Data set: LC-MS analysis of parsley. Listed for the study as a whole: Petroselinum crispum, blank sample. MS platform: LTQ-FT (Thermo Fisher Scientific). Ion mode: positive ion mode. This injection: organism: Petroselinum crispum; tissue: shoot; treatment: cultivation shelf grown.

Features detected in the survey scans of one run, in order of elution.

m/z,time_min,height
753.2056,13.85,7.9e4
685.1488,13.85,4.0e4
638.2135,13.88,1.1e5
683.1428,13.88,1.0e5
299.1336,13.88,9.4e4
662.2137,13.88,8.0e4
193.0700,13.88,5.8e4
377.0480,13.88,5.7e4
418.1337,13.88,4.2e4
316.1600,13.88,4.0e4
614.3373,13.88,3.8e4
502.6101,13.90,1.1e5
789.8021,13.90,9.9e4
613.6916,13.90,7.9e4
597.2596,13.90,7.2e4
1105.7055,13.90,6.9e4
394.9099,13.90,6.6e4
460.7273,13.90,6.5e4
332.5617,13.90,5.9e4
394.9055,13.90,4.2e4
750.2047,13.93,1.3e5
914.2926,13.93,1.3e5
967.4195,13.93,1.3e5
843.0972,13.93,1.3e5
1120.6113,13.93,1.3e5
560.3224,13.93,1.2e5
307.0813,13.93,1.2e5
1124.1130,13.93,1.1e5
562.0730,13.93,1.1e5
561.1964,13.93,1.1e5
516.9741,13.93,1.1e5
339.0920,13.93,1.1e5
677.0218,13.93,1.1e5
959.6788,13.93,1.1e5
747.0895,13.93,1.0e5
1122.3592,13.93,9.6e4
1127.6352,13.93,9.6e4
675.7503,13.93,9.5e4
748.6437,13.93,9.1e4
552.8606,13.93,9.0e4
481.1346,13.93,8.7e4
1382.1117,13.93,8.6e4
518.4640,13.93,8.5e4
847.0669,13.93,7.5e4
1125.8704,13.93,7.5e4
846.0713,13.93,7.3e4
518.8377,13.93,7.2e4
610.5677,13.93,6.9e4
613.1593,13.93,6.8e4
563.8344,13.93,6.8e4
518.0906,13.93,6.4e4
177.0394,13.93,6.3e4
671.9640,13.93,6.0e4
839.1650,13.93,5.9e4
482.1019,13.93,5.9e4
1353.9963,13.93,5.9e4
1343.8815,13.93,5.9e4
519.5868,13.93,5.8e4
1348.9150,13.93,5.6e4
845.0772,13.93,5.6e4
966.1206,13.93,5.5e4
450.5054,13.93,5.4e4
559.4511,13.93,5.3e4
425.2879,13.93,5.3e4
481.7788,13.93,5.2e4
394.9006,13.93,5.1e4
751.7721,13.93,5.1e4
520.7148,13.93,4.9e4
516.2323,13.93,4.9e4
738.2627,13.93,4.8e4
483.0724,13.93,4.6e4
560.7589,13.93,4.6e4
177.0386,13.93,4.5e4
480.4922,13.93,4.5e4
480.1714,13.93,4.3e4
960.9604,13.93,4.2e4
840.1450,13.93,4.2e4
921.4303,13.93,4.2e4
456.1711,13.93,4.1e4
561.6342,13.93,4.0e4
368.5744,13.93,4.0e4
1122.1425,13.93,4.0e4
562.5122,13.93,3.9e4
269.1229,13.93,3.9e4
1129.4058,13.93,3.8e4
812.2607,13.93,3.7e4
552.8814,13.96,1.3e5
574.1542,13.96,1.3e5
614.7402,13.96,1.3e5
630.1808,13.96,1.2e5
552.8746,13.96,1.2e5
612.6468,13.96,1.1e5
673.2216,13.96,1.0e5
502.6192,13.96,9.3e4
789.8264,13.96,7.8e4
482.1070,13.96,7.8e4
750.1861,13.96,7.3e4
1105.7319,13.96,7.2e4
736.2068,13.96,6.6e4
416.2124,13.96,6.1e4
